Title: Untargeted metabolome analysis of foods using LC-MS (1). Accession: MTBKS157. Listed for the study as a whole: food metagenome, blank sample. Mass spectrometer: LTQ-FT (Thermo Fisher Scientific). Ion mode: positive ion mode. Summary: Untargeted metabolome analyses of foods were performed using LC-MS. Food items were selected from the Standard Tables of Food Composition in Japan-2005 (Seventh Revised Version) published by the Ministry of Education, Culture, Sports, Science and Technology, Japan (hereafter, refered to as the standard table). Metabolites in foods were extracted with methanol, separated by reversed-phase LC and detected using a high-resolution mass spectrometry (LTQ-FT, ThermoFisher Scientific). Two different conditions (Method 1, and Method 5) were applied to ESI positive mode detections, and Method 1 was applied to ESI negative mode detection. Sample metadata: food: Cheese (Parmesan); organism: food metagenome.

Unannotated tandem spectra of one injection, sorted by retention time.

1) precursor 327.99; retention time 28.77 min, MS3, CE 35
300.095:999 252.101:629 280.211:189 310.204:86 133.070:31 149.540:30 267.047:21

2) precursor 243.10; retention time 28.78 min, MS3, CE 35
197.149:999 129.062:834 225.047:569 132.096:101 141.052:28

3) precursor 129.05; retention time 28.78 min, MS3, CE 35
84.003:999 100.866:95 111.109:58

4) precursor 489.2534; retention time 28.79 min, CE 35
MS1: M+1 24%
247.187:999 324.038:612 342.239:595 471.027:302 296.123:189 243.103:158 148.020:130 383.341:120 229.200:103 375.708:71 480.463:68 224.774:63 215.141:55 297.261:43

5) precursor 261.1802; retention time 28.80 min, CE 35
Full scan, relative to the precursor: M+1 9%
243.108:999 129.071:323 147.091:80 244.214:35 129.953:25

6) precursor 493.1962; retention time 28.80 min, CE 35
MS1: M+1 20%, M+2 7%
346.116:999 328.040:688 318.097:683 475.272:589 394.212:481 270.091:392 299.838:234 252.124:196 457.179:185 376.122:181 261.149:167 429.163:118 328.993:77 247.119:76

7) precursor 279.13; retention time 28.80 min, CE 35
262.205:999 115.993:475 136.033:214 261.214:175 233.160:80 204.789:49 147.020:38 149.988:37 215.177:36

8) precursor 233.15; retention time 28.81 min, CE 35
215.124:999 187.127:584 132.057:195 73.893:51

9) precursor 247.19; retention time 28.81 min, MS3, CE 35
148.024:999 229.097:455 72.047:272 130.007:91

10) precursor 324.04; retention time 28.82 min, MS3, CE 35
296.276:999

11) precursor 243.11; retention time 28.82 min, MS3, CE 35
197.140:999 129.042:799 225.100:608 131.980:112

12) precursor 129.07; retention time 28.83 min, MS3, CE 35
83.883:999 100.949:88

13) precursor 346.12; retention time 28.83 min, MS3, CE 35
328.088:999 300.048:283 251.980:194 318.079:82 328.946:58 298.401:26

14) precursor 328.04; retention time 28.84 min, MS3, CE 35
280.108:999 310.224:329 300.033:231 116.049:108 198.502:92

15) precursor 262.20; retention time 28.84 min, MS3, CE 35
234.062:999 146.973:183 114.088:92 214.110:47 121.000:27 244.296:23

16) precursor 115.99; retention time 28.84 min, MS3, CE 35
70.136:999

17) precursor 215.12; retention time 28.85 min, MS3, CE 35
187.167:999 171.982:289 132.122:130 197.081:73 168.757:55 146.055:22

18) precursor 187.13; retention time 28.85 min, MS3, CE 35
142.910:999 100.906:714 158.939:193 97.817:81 86.038:74 141.006:72 123.897:65 169.250:34 83.975:28

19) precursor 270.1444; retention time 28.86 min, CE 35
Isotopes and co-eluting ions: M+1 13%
156.087:999 224.135:811 252.080:706 109.998:55

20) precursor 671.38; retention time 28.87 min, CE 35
428.210:999 300.101:517 272.161:382 244.188:379 654.565:327 372.285:298 354.332:285 355.342:234 411.255:202 255.141:96 394.374:92 625.699:87 226.077:75 624.163:68

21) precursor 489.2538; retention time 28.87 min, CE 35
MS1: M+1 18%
247.088:999 342.125:644 324.113:398 471.246:332 147.903:188 243.066:167 296.011:166 225.161:76 229.222:70 296.898:68 470.209:51 409.987:38 215.228:32 376.216:22

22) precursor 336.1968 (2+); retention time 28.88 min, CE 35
327.822:999 372.237:65 485.439:58 300.185:46 318.153:31 272.237:30 244.230:26 428.275:22 523.354:22

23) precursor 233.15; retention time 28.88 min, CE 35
215.118:999 187.125:612 132.027:83 169.034:32 73.919:25

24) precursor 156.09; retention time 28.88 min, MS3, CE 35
109.998:999 94.860:48

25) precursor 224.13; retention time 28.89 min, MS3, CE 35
109.990:999 207.081:45

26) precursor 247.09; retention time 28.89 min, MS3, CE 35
147.876:999 229.072:150 71.935:53

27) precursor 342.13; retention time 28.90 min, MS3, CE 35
243.089:999 324.336:956 297.115:230 296.150:130 178.790:58

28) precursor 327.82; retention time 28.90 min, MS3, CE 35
169.973:999 244.177:360 305.272:267 255.205:206 283.261:164 256.239:150 253.182:108 225.170:92 272.331:91 280.802:69 129.122:68 322.339:66 300.075:53 242.324:53

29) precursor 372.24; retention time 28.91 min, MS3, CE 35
355.357:999 354.274:978

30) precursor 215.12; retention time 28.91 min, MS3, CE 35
187.042:999 197.323:83 131.995:61 172.155:59

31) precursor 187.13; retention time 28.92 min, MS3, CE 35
143.051:999 100.945:545 159.002:345 142.139:285 85.991:275 169.026:197 90.444:112 126.080:77 140.986:60 83.993:33 98.046:30 86.973:26

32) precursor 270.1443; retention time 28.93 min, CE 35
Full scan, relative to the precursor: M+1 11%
156.070:999 224.144:867 252.045:742 109.929:67

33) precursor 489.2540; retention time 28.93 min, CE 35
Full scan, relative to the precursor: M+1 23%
247.134:999 342.064:563 324.165:380 295.348:145 471.459:142 243.110:71 458.354:59 360.240:56 229.204:52 296.094:45 453.173:43 260.122:39 151.865:35

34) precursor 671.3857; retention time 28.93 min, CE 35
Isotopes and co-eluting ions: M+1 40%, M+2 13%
428.289:999 355.294:641 411.297:583 300.119:565 507.328:365 272.173:341 255.072:221 636.497:152 372.382:129 238.153:127 280.938:127 653.408:95 637.628:85 628.462:81

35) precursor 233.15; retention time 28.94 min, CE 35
215.089:999 187.140:645 132.081:158 73.874:66 210.181:21

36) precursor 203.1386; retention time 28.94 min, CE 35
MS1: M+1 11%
131.951:999 157.036:563 184.946:533

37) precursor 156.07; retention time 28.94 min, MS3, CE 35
110.032:999 95.047:62

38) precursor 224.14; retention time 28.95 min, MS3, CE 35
109.970:999

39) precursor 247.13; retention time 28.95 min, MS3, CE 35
148.126:999 228.951:159 130.113:92 102.056:52 212.064:46 200.594:31 71.932:21

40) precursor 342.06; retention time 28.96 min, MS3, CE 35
243.125:999 324.234:148 296.066:90

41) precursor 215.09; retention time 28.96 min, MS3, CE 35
187.143:999 197.081:221 132.070:215 169.126:104 172.040:100 140.816:60

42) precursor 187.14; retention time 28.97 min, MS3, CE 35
143.167:999 101.025:818 159.034:302 142.285:301 85.897:293 98.125:176 126.048:114 58.100:62 158.008:35 141.155:24 170.248:22

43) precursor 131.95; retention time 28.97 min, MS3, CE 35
85.950:999

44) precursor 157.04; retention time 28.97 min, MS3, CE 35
86.017:999 128.402:50

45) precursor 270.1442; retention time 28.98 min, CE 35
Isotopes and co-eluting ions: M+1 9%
156.094:999 224.166:792 252.085:701 110.002:81 253.214:59 211.089:29

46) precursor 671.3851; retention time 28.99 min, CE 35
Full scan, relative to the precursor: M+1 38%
428.228:999 300.130:551 354.349:413 272.259:328 654.380:308 244.248:277 355.337:252 372.885:98 411.333:81 281.034:74 525.635:61 357.883:54 198.177:54 208.092:52

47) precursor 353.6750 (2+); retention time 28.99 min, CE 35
504.445:999 447.198:235 260.274:229 202.949:203 175.023:136 335.334:105 505.497:103 635.534:100 126.987:70 237.961:34 547.500:33 330.017:28 265.464:22 448.142:20

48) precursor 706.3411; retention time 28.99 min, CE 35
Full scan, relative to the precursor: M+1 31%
447.182:999 688.626:667 532.221:613 260.092:544 365.164:343 559.800:316 592.556:296 467.234:269 542.279:260 504.313:236 331.870:229 428.959:203 411.213:201 418.493:181

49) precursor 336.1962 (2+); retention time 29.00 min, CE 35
327.711:999 328.375:253 372.290:68 300.100:55 485.419:42 272.280:24 317.966:22 523.438:21

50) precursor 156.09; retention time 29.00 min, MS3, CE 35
109.993:999 137.646:33

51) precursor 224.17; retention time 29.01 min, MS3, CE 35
109.906:999 207.048:24 138.829:21

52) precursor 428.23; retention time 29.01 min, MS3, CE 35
271.998:999 300.214:868 299.354:255 317.197:181 383.400:164 393.601:147 410.302:126 279.873:108 411.337:55

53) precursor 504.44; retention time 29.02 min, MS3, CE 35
486.445:999 260.323:358 242.144:63 375.683:45 425.222:27 245.284:25

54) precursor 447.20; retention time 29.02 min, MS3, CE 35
202.813:999 375.185:333 175.039:233 429.164:184 371.522:166 332.031:133 181.169:111 404.252:104 199.069:95 203.450:93 316.460:72 126.920:63 430.514:58 227.330:53

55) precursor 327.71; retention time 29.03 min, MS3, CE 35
169.981:999 244.210:392 283.187:334 255.020:212 256.066:178 171.115:118 319.012:111 313.813:96 226.112:95 281.021:83 319.927:72 253.117:69 311.029:64 317.119:56

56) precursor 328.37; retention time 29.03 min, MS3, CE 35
170.161:999 283.198:472 244.184:377 255.046:161 313.850:124 227.173:99 171.165:83 226.036:78 257.145:74 305.029:71 319.231:68 272.145:64 138.060:59 130.066:56

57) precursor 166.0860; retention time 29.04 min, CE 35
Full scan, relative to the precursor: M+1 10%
119.947:999 148.970:101

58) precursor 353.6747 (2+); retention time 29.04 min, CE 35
504.376:999 260.288:359 447.115:279 202.976:278 335.304:179 175.057:144 635.502:140 505.357:131 127.033:80 448.255:73 336.385:65 547.386:64 332.902:43 344.804:38

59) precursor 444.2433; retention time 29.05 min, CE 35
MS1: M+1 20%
244.100:999 146.897:21

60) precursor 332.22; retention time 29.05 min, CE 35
227.023:999 314.199:162 199.035:29

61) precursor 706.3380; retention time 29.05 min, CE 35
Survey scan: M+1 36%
560.273:999 447.152:997 375.217:804 532.169:717 634.353:500 270.988:427 411.196:382 504.311:350 514.237:290 542.428:269 202.827:244 478.290:230 688.604:226 687.706:221

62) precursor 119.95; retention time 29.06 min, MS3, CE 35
103.000:999 93.017:699 91.004:337

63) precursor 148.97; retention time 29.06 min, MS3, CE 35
130.922:999

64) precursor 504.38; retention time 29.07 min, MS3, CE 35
486.395:999 260.227:775 197.140:121 419.764:101 375.246:98 358.068:75 339.943:70 242.250:50 468.230:48 369.062:21

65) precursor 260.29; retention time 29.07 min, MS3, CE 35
242.189:999 147.009:580 129.240:240 243.137:225 197.193:222 79.213:40

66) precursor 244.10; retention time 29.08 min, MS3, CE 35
146.984:999 227.154:902 129.938:144 226.032:88 100.918:26

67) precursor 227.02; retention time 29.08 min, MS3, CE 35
199.143:999

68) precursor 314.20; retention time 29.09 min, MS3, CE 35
229.170:999 201.132:831 296.028:101 269.214:95 278.245:57 215.248:28 285.932:26

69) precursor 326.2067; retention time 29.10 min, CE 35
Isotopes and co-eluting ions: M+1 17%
211.011:999 213.111:421 183.023:134

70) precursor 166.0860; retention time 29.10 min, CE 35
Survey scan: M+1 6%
119.966:999 148.961:92

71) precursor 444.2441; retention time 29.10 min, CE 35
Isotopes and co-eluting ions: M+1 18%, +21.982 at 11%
244.129:999 146.878:29 227.237:23

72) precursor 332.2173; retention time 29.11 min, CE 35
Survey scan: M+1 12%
227.091:999 314.197:213 199.117:68

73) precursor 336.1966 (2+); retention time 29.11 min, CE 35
327.731:999 328.405:258 372.301:99 485.438:74 272.147:61 300.192:41 354.349:29 428.308:25 170.069:23 540.640:22

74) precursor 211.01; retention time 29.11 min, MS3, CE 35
183.088:999 125.875:113 167.346:37 154.590:21

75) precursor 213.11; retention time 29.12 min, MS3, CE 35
115.932:999 69.960:194

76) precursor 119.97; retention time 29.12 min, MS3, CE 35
93.006:999 102.954:825

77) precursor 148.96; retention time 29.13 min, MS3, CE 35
130.954:999

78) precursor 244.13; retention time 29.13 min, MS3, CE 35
146.992:999 227.096:878 129.996:119 226.152:85 198.144:40 199.156:21

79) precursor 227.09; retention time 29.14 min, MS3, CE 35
199.161:999

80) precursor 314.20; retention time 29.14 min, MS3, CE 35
201.107:999 229.161:839 269.169:54 227.046:33 181.057:24 132.227:21

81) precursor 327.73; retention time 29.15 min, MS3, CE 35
170.052:999 283.029:345 244.247:292 255.175:237 256.185:167 305.502:163 319.513:156 313.812:117 306.806:80 128.949:79 171.102:72 300.233:57 272.133:51 307.445:42

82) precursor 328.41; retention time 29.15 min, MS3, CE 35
170.025:999 255.250:720 283.152:463 244.028:411 256.116:407 319.816:269 310.786:207 245.327:194 171.076:190 257.659:176 281.360:106 226.359:87 305.263:67 314.655:57

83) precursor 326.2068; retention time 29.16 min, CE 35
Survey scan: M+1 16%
211.063:999 213.086:377 182.983:111

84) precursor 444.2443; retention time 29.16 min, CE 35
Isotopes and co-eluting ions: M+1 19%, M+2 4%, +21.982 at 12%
244.128:999 227.090:22

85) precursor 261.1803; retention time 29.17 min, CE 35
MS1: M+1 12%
243.118:999 129.003:764 147.015:365 130.073:93 244.184:84 83.960:44 198.042:23

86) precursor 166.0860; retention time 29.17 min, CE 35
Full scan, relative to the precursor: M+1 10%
119.944:999 148.970:89

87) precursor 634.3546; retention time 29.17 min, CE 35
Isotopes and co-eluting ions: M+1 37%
244.187:999 391.321:653 343.300:439 292.265:174 488.418:104 373.383:79 227.252:60 617.563:42 616.500:40 374.363:33 256.071:32 589.751:21

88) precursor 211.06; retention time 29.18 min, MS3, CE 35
183.067:999 125.885:105 167.194:26

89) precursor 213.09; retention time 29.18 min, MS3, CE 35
116.039:999 70.015:225 125.992:28

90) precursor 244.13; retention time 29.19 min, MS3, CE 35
147.038:999 227.089:904 130.053:134 226.081:82 129.305:28

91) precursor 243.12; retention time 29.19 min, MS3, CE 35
129.058:999 197.021:281 225.142:136
